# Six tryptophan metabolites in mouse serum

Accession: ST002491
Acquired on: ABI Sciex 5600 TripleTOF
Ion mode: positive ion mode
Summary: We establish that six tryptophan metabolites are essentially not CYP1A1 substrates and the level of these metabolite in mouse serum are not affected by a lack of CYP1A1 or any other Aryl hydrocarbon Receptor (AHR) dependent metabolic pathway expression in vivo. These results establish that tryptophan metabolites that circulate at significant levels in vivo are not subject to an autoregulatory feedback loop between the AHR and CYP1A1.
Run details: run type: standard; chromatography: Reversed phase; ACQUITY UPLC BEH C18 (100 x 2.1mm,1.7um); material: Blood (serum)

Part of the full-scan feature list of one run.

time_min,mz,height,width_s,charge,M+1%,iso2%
5.23,338.2207,9.5e1,21,-,-,-
5.23,169.0852,8.4e1,62,-,-,-
5.23,333.1521,7.0e1,19,-,-,-
5.23,132.9309,5.9e1,26,-,-,-
5.23,225.0748,5.8e1,17,-,-,-
5.23,179.1034,5.2e1,24,-,-,-
5.27,296.8618,8.0e1,48,-,-,-
5.27,177.9491,4.8e1,21,-,-,-
5.31,484.3475,9.1e1,17,-,-,-
5.31,468.3267,8.7e1,29,-,-,-
5.31,228.0898,6.9e1,29,-,-,-
5.31,259.1156,6.6e1,17,-,-,-
5.31,125.9632,6.2e1,21,-,-,-
5.31,209.9347,6.0e1,26,-,-,-
5.31,74.9306,4.3e1,19,-,-,-
5.35,171.0989,1.9e2,24,-,-,-
5.35,158.1538,1.3e2,19,-,-,-
5.35,119.0865,1.1e2,33,-,-,-
5.35,151.0347,1.1e2,36,-,-,-
5.35,140.9612,1.1e2,17,-,-,-
5.35,98.9834,1.1e2,24,-,-,-
5.35,139.9875,9.6e1,17,-,-,-
5.35,223.9892,8.2e1,45,-,-,-
5.35,297.1313,8.0e1,29,-,-,-
5.35,185.9261,7.1e1,14,-,-,-
5.35,121.9685,6.4e1,55,-,-,-
5.35,130.9360,5.7e1,14,-,-,-
5.35,125.0955,4.5e1,26,-,-,-
5.39,459.2576,5.1e2,10,-,-,-
5.39,258.8857,3.2e2,12,-,-,-
5.39,293.1949,3.0e2,14,-,-,-
5.39,308.2072,1.8e2,14,-,-,-
5.39,69.9920,1.5e2,19,-,-,-
5.39,256.0775,1.5e2,50,-,-,-
5.39,265.8608,1.4e2,24,-,-,-
5.39,109.9437,1.1e2,12,-,-,-
5.39,237.1126,1.1e2,17,-,-,-
5.39,219.8962,1.0e2,21,-,-,-
5.39,429.2440,9.6e1,67,-,-,-
5.39,231.1588,8.8e1,14,-,-,-
5.39,150.1272,8.5e1,102,-,-,-
5.39,209.9382,7.5e1,33,-,-,-
5.39,191.1063,4.8e1,21,-,-,-
5.43,293.8548,1.8e2,67,-,-,-
5.43,384.3119,6.8e1,19,-,-,-
5.43,258.1385,5.3e1,24,-,-,-
5.43,295.8499,5.2e1,24,-,-,-
5.47,362.2426,3.5e2,7,-,-,-
5.47,374.2238,1.1e2,33,-,-,-
5.47,505.3325,9.7e1,38,-,-,-
5.47,214.9159,5.9e1,19,-,-,-
5.47,183.9639,4.7e1,17,-,-,-
5.51,55.0107,2.8e2,38,-,-,-
5.51,54.4969,4.3e1,21,-,-,-
5.55,393.2095,8.7e2,7,-,-,-
5.55,235.1646,6.4e1,17,-,-,-
5.59,216.1294,1.1e2,33,-,-,-
5.59,454.3052,9.8e1,38,-,-,-
5.59,351.1004,8.6e1,24,-,-,-
5.59,251.1266,7.9e1,26,-,-,-
5.59,214.1133,7.0e1,17,-,-,-
5.59,116.9737,6.2e1,31,-,-,-
5.59,113.0593,5.6e1,14,-,-,-
5.62,431.2618,3.5e2,154,-,-,-
5.62,195.1004,2.3e2,19,-,-,-
5.62,393.2941,2.1e2,19,-,-,-
5.62,109.1005,1.7e2,12,-,-,-
5.62,191.9336,1.7e2,7,-,-,-
5.62,294.8614,1.6e2,12,-,-,-
5.62,336.1305,1.5e2,59,-,-,-
5.62,327.1832,1.5e2,24,-,-,-
5.62,249.1088,1.3e2,31,-,-,-
5.62,189.9258,1.3e2,17,-,-,-
5.62,445.2417,1.2e2,40,-,-,-
5.62,209.0789,1.2e2,57,-,-,-
5.62,338.2233,1.1e2,12,-,-,-
5.62,229.1033,1.1e2,19,-,-,-
5.62,209.1155,1.0e2,62,-,-,-
5.62,257.0996,9.3e1,21,-,-,-
5.62,360.2075,8.8e1,17,-,-,-
5.62,134.0806,8.7e1,105,-,-,-
5.62,67.5217,6.2e1,90,-,-,-
5.62,143.1055,5.5e1,19,-,-,-
5.62,111.9676,5.5e1,31,-,-,-
5.62,78.9987,4.6e1,14,-,-,-
5.66,267.1209,5.9e1,24,-,-,-
5.66,311.1480,4.6e1,17,-,-,-
5.66,141.9355,4.0e1,17,-,-,-
5.70,313.1450,1.3e2,26,-,-,-
5.70,193.1210,6.6e1,40,-,-,-
5.70,253.1792,6.6e1,55,-,-,-
5.74,261.1296,1.6e2,40,-,-,-
5.74,547.3443,1.3e2,14,-,-,-
5.74,415.2283,1.1e2,29,-,-,-
5.74,289.1260,9.6e1,19,-,-,-
5.74,151.1111,7.0e1,67,-,-,-
5.74,225.9119,6.8e1,38,-,-,-
5.74,179.1051,6.7e1,17,-,-,-
5.74,368.2695,6.1e1,21,-,-,-
5.74,303.1413,5.9e1,26,-,-,-
5.74,295.8948,5.5e1,10,-,-,-
5.78,371.2051,3.2e2,17,-,-,-
5.78,273.0972,2.7e2,14,-,-,-
5.78,341.0947,2.1e2,36,-,-,-
5.78,244.1255,1.4e2,14,-,-,-
5.78,235.0942,8.9e1,21,-,-,-
5.78,253.8397,7.4e1,12,-,-,-
5.78,127.0750,7.2e1,38,-,-,-
5.78,135.9262,5.6e1,29,-,-,-
5.78,111.0798,4.9e1,26,-,-,-
5.82,205.0842,6.1e1,24,-,-,-
5.82,309.1322,5.9e1,36,-,-,-
5.82,123.0432,3.9e1,17,-,-,-
5.86,125.0584,6.1e1,14,-,-,-
5.90,153.0539,1.7e2,12,-,-,-
5.94,155.0024,1.9e2,21,-,-,-
5.94,369.1920,1.6e2,10,-,-,-
5.94,64.0040,1.2e2,19,-,-,-
5.94,387.1998,1.2e2,36,-,-,-
5.94,253.1418,6.7e1,14,-,-,-
5.94,253.9092,6.1e1,50,-,-,-
5.94,302.1671,5.3e1,19,-,-,-
5.98,113.9629,6.7e2,523,-,-,-
5.98,409.2797,3.2e2,19,-,-,-
5.98,131.9678,2.8e2,10,-,-,-
5.98,483.3538,2.1e2,10,-,-,-
5.98,327.1783,1.6e2,17,-,-,-
5.98,161.0108,1.5e2,17,-,-,-
5.98,123.9647,1.3e2,86,-,-,-
5.98,223.9887,1.3e2,52,-,-,-
5.98,158.1545,1.1e2,24,-,-,-
5.98,299.1101,1.0e2,62,-,-,-
5.98,151.0736,1.0e2,24,-,-,-
5.98,234.0979,9.2e1,57,-,-,-
5.98,583.4090,8.7e1,14,-,-,-
5.98,310.2290,6.3e1,19,-,-,-
6.02,272.1554,9.6e1,57,-,-,-
6.02,223.0950,9.1e1,59,-,-,-
6.02,263.9020,6.3e1,36,-,-,-
6.02,441.2990,6.1e1,24,-,-,-
6.02,130.9334,4.5e1,24,-,-,-
6.06,235.1692,6.5e1,29,-,-,-
6.10,447.2975,1.4e2,10,-,-,-
6.10,165.0873,1.3e2,14,-,-,-
6.10,209.9395,9.6e1,38,-,-,-
6.10,393.2104,9.4e1,12,-,-,-
6.10,373.1045,9.2e1,19,-,-,-
6.10,251.1248,8.6e1,36,-,-,-
6.14,459.2616,3.8e2,10,-,-,-
6.14,251.1863,3.0e2,19,-,-,-
6.14,395.2649,2.2e2,12,-,-,-
6.14,140.9931,1.9e2,26,-,-,-
6.14,287.1460,1.8e2,19,-,-,-
6.14,313.1414,1.4e2,21,-,-,-
6.14,279.0918,1.2e2,12,-,-,-
6.14,288.9226,1.2e2,19,-,-,-
6.14,281.1387,9.1e1,12,-,-,-
6.14,257.1003,8.7e1,17,-,-,-
6.14,139.9857,7.2e1,29,-,-,-
6.14,228.0898,6.1e1,14,-,-,-
6.18,126.9650,2.9e2,131,-,-,-
6.18,171.9930,2.1e2,19,-,-,-
6.18,137.9638,1.7e2,33,-,-,-
6.18,201.0725,1.7e2,10,-,-,-
6.18,207.0983,1.7e2,43,-,-,-
6.18,216.1292,1.6e2,24,-,-,-
6.18,183.0621,1.3e2,24,-,-,-
6.18,213.0743,1.2e2,38,-,-,-
6.18,56.9414,1.2e2,24,-,-,-
6.18,111.0798,7.3e1,21,-,-,-
6.18,160.9620,6.2e1,33,-,-,-
6.22,275.1611,3.4e2,12,-,-,-
6.22,186.9241,4.7e1,24,-,-,-
6.26,55.0074,2.7e2,14,-,-,-
6.26,533.3293,9.9e1,67,-,-,-
6.26,337.2221,9.0e1,24,-,-,-
6.26,569.3885,8.8e1,48,-,-,-
6.26,327.0788,5.5e1,17,-,-,-
6.30,193.0836,1.6e2,24,-,-,-
6.30,181.9248,7.8e1,36,-,-,-
6.30,286.1326,4.4e1,17,-,-,-
6.34,317.1222,2.2e2,17,-,-,-
6.34,369.1978,1.4e2,24,-,-,-
6.34,247.8933,1.1e2,17,-,-,-
6.38,67.0214,3.8e2,62,-,-,-
6.38,145.9546,2.4e2,10,-,-,-
6.38,475.2862,2.2e2,10,-,-,-
6.38,368.2698,2.2e2,14,-,-,-
6.38,429.2403,2.1e2,21,-,-,-
6.38,314.1516,1.9e2,19,-,-,-
6.38,279.1806,1.8e2,14,-,-,-
6.38,305.1584,1.8e2,45,-,-,-
6.38,301.1397,1.7e2,45,-,-,-
6.38,387.2004,1.7e2,26,-,-,-
6.38,111.9675,1.5e2,10,-,-,-
6.38,109.1000,1.5e2,17,-,-,-
6.38,249.1096,1.4e2,17,-,-,-
6.38,172.9558,1.3e2,38,-,-,-
6.38,120.9674,1.1e2,40,-,-,-
6.38,299.1825,1.0e2,10,-,-,-
